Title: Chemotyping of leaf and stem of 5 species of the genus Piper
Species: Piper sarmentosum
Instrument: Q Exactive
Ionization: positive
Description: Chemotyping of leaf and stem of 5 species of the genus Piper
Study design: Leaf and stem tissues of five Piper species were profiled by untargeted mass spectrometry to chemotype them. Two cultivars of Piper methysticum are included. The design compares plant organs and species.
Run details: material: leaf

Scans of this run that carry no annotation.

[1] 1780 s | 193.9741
58.066;21
59.050;71
60.053;34
101.060;36
108.961;30
130.017;100
135.044;82
141.970;10
142.978;13
148.028;21
152.947;43
153.033;10
170.958;62
170.973;76

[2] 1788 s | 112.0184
70.974;4
89.002;100
98.008;63

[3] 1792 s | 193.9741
58.066;15
59.050;93
60.053;40
101.060;39
107.960;10
108.962;71
130.017;100
135.044;99
141.971;15
142.979;14
148.028;29
152.948;56
170.961;71
170.973;67

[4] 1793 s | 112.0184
70.066;5
79.997;4
89.003;100
98.008;55
100.012;6
101.849;5
107.013;5

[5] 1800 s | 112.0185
53.997;4
71.061;5
79.998;5
82.017;3
89.002;100
98.008;70
100.012;5

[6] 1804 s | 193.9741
58.066;23
59.050;82
60.053;32
101.060;44
108.961;65
125.964;9
130.017;80
135.044;100
141.971;13
142.978;11
148.028;24
152.947;56
170.959;64
170.973;66

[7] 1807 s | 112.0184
68.050;6
68.089;5
89.002;100
98.008;89

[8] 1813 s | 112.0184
59.931;4
59.966;4
70.066;7
89.003;100
98.008;62

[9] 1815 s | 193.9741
58.066;35
59.050;79
60.053;35
101.060;50
107.960;13
108.961;59
112.007;9
130.017;78
135.044;100
141.971;13
148.028;15
152.948;55
170.959;65
170.973;74

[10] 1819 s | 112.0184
71.061;6
89.003;100
98.008;60
100.012;5
107.013;4

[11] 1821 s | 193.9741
58.066;31
59.050;100
60.053;38
64.017;11
101.060;37
107.961;11
108.961;49
118.095;11
130.017;85
135.044;93
148.027;26
152.947;49
170.961;60
170.972;57

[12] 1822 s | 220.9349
59.050;22
87.045;31
90.977;100
101.060;10

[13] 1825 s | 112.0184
78.015;6
80.885;7
89.002;100
98.008;62

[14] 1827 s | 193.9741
58.066;43
59.050;97
60.053;33
101.060;52
108.962;64
112.007;9
130.017;100
135.044;99
141.971;32
142.979;15
148.027;11
152.948;49
170.959;63
170.973;59

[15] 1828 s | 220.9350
59.050;19
87.045;27
90.977;100
101.060;9

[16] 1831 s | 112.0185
89.003;100
98.008;60

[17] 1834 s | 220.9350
59.050;21
87.045;34
90.977;100
101.060;12

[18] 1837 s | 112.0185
89.003;100
98.008;51

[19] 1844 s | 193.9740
58.066;13
59.050;93
60.053;42
101.060;47
108.962;56
115.075;9
118.095;9
130.017;68
135.044;100
142.978;12
148.027;15
152.949;35
170.959;54
170.973;63

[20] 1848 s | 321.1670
57.071;47
72.045;6
100.076;44
156.138;100
321.167;9

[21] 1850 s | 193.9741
58.066;38
59.050;100
60.053;36
101.060;45
107.960;12
108.962;44
130.017;79
135.044;97
141.970;11
152.948;45
153.033;10
170.959;62
170.973;46
177.112;11

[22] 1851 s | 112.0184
65.086;3
88.005;8
89.003;100
97.010;4
98.008;44

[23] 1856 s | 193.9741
58.066;33
59.050;77
60.053;32
101.060;33
108.961;44
117.090;8
130.017;83
135.044;100
141.971;12
142.978;11
148.027;14
152.948;46
170.961;61
170.974;57

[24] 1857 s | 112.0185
82.905;5
84.046;4
89.003;100
98.008;55

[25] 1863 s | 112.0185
67.055;3
71.061;4
88.005;4
88.951;3
89.003;100
89.877;4
98.008;43
112.019;4

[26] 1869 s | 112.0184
71.061;8
84.004;4
89.002;100
98.008;65

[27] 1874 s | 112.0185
70.066;5
89.003;100
98.008;45

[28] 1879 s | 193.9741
58.066;31
59.050;96
60.053;36
101.060;36
108.962;62
125.964;10
130.017;80
135.044;100
141.970;11
142.979;12
152.948;50
153.033;10
170.958;56
170.973;64

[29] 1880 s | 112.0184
88.005;4
89.003;100
95.061;4
98.008;33

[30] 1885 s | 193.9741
58.066;35
59.050;89
60.053;28
101.060;46
107.960;11
108.961;63
112.006;8
130.017;93
135.044;100
142.978;7
152.947;45
170.959;57
170.973;37
193.974;8

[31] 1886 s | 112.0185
89.002;100
98.008;71

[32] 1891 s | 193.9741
58.066;28
59.050;100
60.053;36
101.060;32
107.960;11
108.961;39
112.007;9
130.017;80
135.044;86
142.978;21
148.027;13
152.948;38
170.959;45
170.973;55

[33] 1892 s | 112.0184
79.997;4
88.005;5
89.003;100
92.042;4
98.008;42
100.012;4
101.011;4
107.013;4

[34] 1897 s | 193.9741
58.066;27
59.050;97
60.053;42
101.060;44
108.962;64
112.007;8
115.076;7
130.017;85
135.044;100
141.971;9
142.978;11
152.948;44
170.958;75
170.973;49

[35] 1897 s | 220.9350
59.050;19
87.045;29
90.977;100
101.060;12

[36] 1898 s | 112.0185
71.061;5
89.002;100
98.008;52

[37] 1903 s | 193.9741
58.066;36
59.050;85
60.053;46
87.045;9
101.060;26
107.960;10
108.961;53
130.017;81
135.044;100
141.970;9
148.028;12
152.948;58
170.959;69
170.973;54

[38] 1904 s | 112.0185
71.061;3
89.003;100
98.008;40
105.896;3

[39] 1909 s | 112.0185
59.931;4
70.066;4
87.897;4
89.003;100
98.008;72

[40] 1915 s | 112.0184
58.981;3
79.997;5
82.965;5
89.002;100
96.930;4
98.008;77

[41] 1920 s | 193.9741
58.066;28
59.050;100
60.053;36
101.060;51
107.961;9
108.961;52
112.007;7
130.017;86
135.044;91
141.971;15
148.027;23
152.948;37
170.959;69
170.974;55

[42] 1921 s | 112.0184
89.003;100
97.010;3
98.008;44
101.012;4

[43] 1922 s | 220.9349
59.050;23
87.045;34
90.977;100
101.060;8

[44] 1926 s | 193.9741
58.066;36
59.050;100
60.053;32
101.060;49
107.960;11
108.961;52
130.017;67
135.044;98
135.117;13
148.026;10
152.947;54
170.959;57
170.974;42
177.113;11

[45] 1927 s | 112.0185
71.061;5
89.003;100
98.008;96
103.114;5

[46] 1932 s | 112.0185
57.074;4
71.061;5
89.003;95
98.008;100

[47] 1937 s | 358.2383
57.071;3
74.097;2
86.097;39
90.977;3
116.053;2
123.044;6
135.044;22
161.060;7
252.898;3
259.169;2
285.149;7
293.898;3
317.140;2
358.238;100

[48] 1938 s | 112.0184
57.003;5
71.061;7
77.013;6
89.002;100
98.008;88
107.013;9

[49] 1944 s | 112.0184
88.004;6
89.003;100
98.008;67

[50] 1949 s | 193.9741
58.066;29
59.050;93
60.053;42
101.060;29
107.960;10
108.961;53
130.017;75
135.044;100
135.117;8
148.028;11
152.948;37
153.033;13
170.959;63
170.973;36

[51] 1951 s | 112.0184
89.003;100
98.008;54

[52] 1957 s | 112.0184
71.061;4
89.003;100
98.008;80
107.013;4

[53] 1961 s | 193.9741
58.066;26
59.050;100
60.053;34
101.060;47
107.960;9
108.962;46
130.017;79
135.044;82
141.970;9
152.947;45
153.032;7
170.959;60
170.973;42
178.991;8

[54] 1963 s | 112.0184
89.003;100
98.008;70

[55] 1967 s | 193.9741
58.066;35
59.050;85
60.053;52
101.060;45
108.962;45
130.017;77
135.044;100
141.971;9
147.967;8
148.027;9
152.947;53
170.959;56
170.974;37
193.974;7

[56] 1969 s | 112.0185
88.005;4
89.003;100
98.008;45

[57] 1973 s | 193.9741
58.066;34
59.050;100
60.053;49
101.060;62
107.960;10
108.961;65
118.095;10
130.017;96
135.044;95
141.970;12
152.949;49
170.959;51
170.974;42
186.909;9

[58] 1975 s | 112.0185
70.066;5
71.061;4
89.003;100
98.008;58
100.012;6
101.012;5

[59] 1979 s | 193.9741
58.066;24
59.050;74
60.053;26
101.060;42
107.960;9
108.961;45
130.017;83
135.044;100
141.971;12
148.028;23
152.948;45
170.959;55
170.973;31
177.111;8

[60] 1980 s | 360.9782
72.081;6
88.022;20
116.053;85
118.049;8
163.076;6
164.079;4
229.973;4
231.971;25
314.847;3
360.978;100
